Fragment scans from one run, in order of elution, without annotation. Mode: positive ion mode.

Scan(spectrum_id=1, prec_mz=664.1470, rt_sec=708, mz=[233.172, 175.129, 447.295, 563.369, 505.334, 117.086, 621.421, 157.119, 389.250, 186.120], intensity=[100, 100, 94, 93, 82, 76, 70, 57, 52, 47])

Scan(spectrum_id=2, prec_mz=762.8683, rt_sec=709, mz=[117.086, 233.173, 621.417, 505.331, 563.370, 679.465, 175.130, 273.187, 447.285, 467.306], intensity=[100, 99, 73, 65, 63, 62, 59, 53, 50, 47])

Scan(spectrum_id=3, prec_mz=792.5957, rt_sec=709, mz=[792.597, 184.071, 584.458, 789.591, 513.377, 94.069, 535.341, 249.248, 177.106, 491.368], intensity=[100, 7, 6, 5, 5, 5, 5, 5, 4, 4])

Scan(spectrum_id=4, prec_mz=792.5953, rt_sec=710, mz=[792.597, 790.582, 451.276, 480.361, 184.070, 235.131, 427.240, 309.275, 337.272, 233.107], intensity=[100, 13, 11, 9, 9, 8, 8, 7, 7, 6])

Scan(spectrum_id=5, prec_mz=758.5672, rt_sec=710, mz=[175.130, 233.172, 157.118, 184.068, 758.570, 447.294, 117.086, 186.123, 621.421, 505.344], intensity=[100, 92, 77, 74, 59, 56, 52, 42, 40, 38])

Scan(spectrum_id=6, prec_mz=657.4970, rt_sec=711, mz=[309.274, 311.292, 233.172, 655.535, 310.279, 657.502, 389.243, 186.120, 157.117, 417.245], intensity=[100, 27, 22, 20, 18, 17, 15, 10, 9, 9])

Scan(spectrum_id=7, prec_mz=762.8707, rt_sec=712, mz=[175.130, 233.171, 447.291, 117.088, 563.372, 389.249, 157.117, 525.848, 505.335, 621.413], intensity=[100, 93, 73, 64, 45, 40, 40, 38, 37, 35])

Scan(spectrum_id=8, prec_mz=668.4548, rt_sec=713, mz=[668.457, 447.290, 563.376, 665.567, 389.249, 505.331, 409.268, 233.170, 365.133, 467.306], intensity=[100, 93, 77, 73, 61, 61, 59, 55, 52, 52])

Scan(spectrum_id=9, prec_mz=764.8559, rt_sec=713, mz=[764.862, 447.293, 233.168, 175.131, 737.502, 496.329, 621.423, 505.328, 679.455, 389.246], intensity=[100, 52, 46, 45, 41, 40, 38, 38, 37, 34])

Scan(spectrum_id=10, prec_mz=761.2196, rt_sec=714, mz=[233.172, 117.087, 175.129, 184.071, 447.297, 291.217, 186.122, 679.458, 737.502, 445.229], intensity=[100, 92, 92, 78, 67, 63, 63, 54, 49, 48])

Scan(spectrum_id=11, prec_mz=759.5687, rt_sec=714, mz=[175.129, 157.119, 184.070, 505.335, 117.087, 447.292, 679.458, 233.173, 621.419, 291.215], intensity=[100, 77, 67, 61, 60, 56, 50, 49, 43, 38])

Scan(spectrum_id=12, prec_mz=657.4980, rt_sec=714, mz=[309.278, 175.131, 310.281, 117.086, 655.517, 233.171, 311.295, 291.215, 447.299, 173.115], intensity=[100, 97, 46, 35, 27, 23, 21, 21, 15, 15])

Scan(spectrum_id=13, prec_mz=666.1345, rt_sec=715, mz=[447.291, 175.129, 117.087, 505.333, 186.120, 233.173, 389.249, 215.143, 621.417, 273.184], intensity=[100, 78, 77, 74, 74, 68, 67, 57, 57, 54])

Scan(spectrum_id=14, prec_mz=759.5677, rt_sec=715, mz=[175.130, 233.172, 184.071, 117.087, 447.289, 157.120, 291.214, 186.121, 505.337, 389.244], intensity=[100, 75, 68, 57, 55, 47, 45, 44, 44, 39])

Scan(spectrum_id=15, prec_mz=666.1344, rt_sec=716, mz=[447.293, 186.121, 563.376, 389.250, 175.129, 505.333, 117.087, 233.173, 621.420, 273.183], intensity=[100, 99, 97, 91, 85, 84, 74, 72, 67, 59])

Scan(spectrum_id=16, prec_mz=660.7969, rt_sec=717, mz=[233.173, 309.275, 117.086, 175.129, 447.292, 563.376, 505.332, 621.414, 291.213, 157.120], intensity=[100, 77, 72, 71, 42, 41, 37, 32, 31, 29])

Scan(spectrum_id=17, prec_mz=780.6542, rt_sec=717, mz=[255.229, 184.070, 780.655, 256.232, 777.564, 778.603, 597.483, 157.120, 299.260, 146.976], intensity=[100, 36, 30, 28, 12, 10, 9, 9, 9, 9])

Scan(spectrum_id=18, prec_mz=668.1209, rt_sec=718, mz=[668.121, 186.121, 447.291, 505.331, 389.248, 621.414, 117.087, 380.242, 233.170, 409.264], intensity=[100, 52, 50, 49, 48, 42, 42, 40, 37, 36])

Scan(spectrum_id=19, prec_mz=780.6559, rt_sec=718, mz=[255.230, 256.233, 184.074, 780.655, 597.484, 778.561, 146.977, 722.485, 327.228, 133.080], intensity=[100, 29, 21, 16, 15, 11, 11, 10, 9, 8])

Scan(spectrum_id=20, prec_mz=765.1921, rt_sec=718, mz=[233.171, 765.194, 447.291, 679.461, 175.129, 467.308, 737.497, 763.581, 621.425, 157.117], intensity=[100, 98, 96, 93, 91, 76, 70, 64, 64, 64])

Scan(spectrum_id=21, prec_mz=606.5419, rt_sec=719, mz=[327.224, 365.135, 328.227, 107.082, 282.314, 366.130, 111.074, 603.528, 226.947, 120.084], intensity=[100, 22, 19, 13, 11, 10, 10, 7, 7, 7])

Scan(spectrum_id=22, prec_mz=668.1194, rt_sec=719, mz=[668.119, 447.290, 505.332, 621.417, 389.246, 186.120, 215.141, 117.086, 380.243, 438.285], intensity=[100, 63, 61, 57, 57, 55, 50, 49, 48, 46])

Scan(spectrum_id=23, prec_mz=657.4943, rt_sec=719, mz=[309.274, 310.281, 291.211, 117.087, 311.292, 621.409, 447.289, 175.129, 157.118, 563.370], intensity=[100, 36, 27, 25, 24, 19, 18, 16, 15, 14])

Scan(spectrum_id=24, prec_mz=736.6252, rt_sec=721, mz=[255.230, 283.262, 184.070, 297.272, 609.468, 256.228, 667.450, 605.453, 133.080, 610.492], intensity=[100, 35, 26, 22, 21, 16, 15, 13, 12, 12])

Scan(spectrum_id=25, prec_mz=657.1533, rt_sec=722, mz=[309.275, 175.129, 311.292, 117.087, 505.330, 215.160, 233.173, 621.411, 310.277, 447.292], intensity=[100, 26, 23, 20, 20, 14, 13, 12, 12, 12])

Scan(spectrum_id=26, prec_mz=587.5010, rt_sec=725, mz=[283.260, 587.502, 284.265, 303.193, 585.467, 161.125, 285.273, 338.100, 269.246, 117.060], intensity=[100, 19, 15, 5, 4, 3, 3, 2, 2, 2])

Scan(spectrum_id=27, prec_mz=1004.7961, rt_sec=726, mz=[309.277, 310.280, 534.328, 216.092, 345.218, 222.099, 297.167, 1001.688, 175.132, 258.162], intensity=[100, 30, 17, 13, 13, 12, 12, 11, 10, 10])

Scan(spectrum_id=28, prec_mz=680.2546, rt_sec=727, mz=[365.134, 337.102, 366.137, 338.106, 283.263, 609.478, 367.137, 610.496, 327.227], intensity=[100, 39, 24, 7, 5, 4, 3, 2, 2])

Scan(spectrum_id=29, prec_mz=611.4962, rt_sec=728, mz=[327.227, 611.489, 309.277, 609.481, 328.228, 338.110, 310.295, 301.217, 232.903, 283.262], intensity=[100, 44, 27, 24, 9, 9, 8, 7, 6, 6])

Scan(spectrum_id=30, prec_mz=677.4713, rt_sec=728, mz=[365.134, 337.103, 366.138, 327.221, 609.480, 283.259, 338.107, 395.293, 367.139], intensity=[100, 45, 13, 7, 6, 6, 5, 2, 2])

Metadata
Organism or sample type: Homo sapiens
Acquired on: maXis
Study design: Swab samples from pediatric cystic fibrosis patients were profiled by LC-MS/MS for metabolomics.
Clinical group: pediatric cystic fibrosis
Method: maXis LC-MS/MS
Data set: Pediatric CF samples
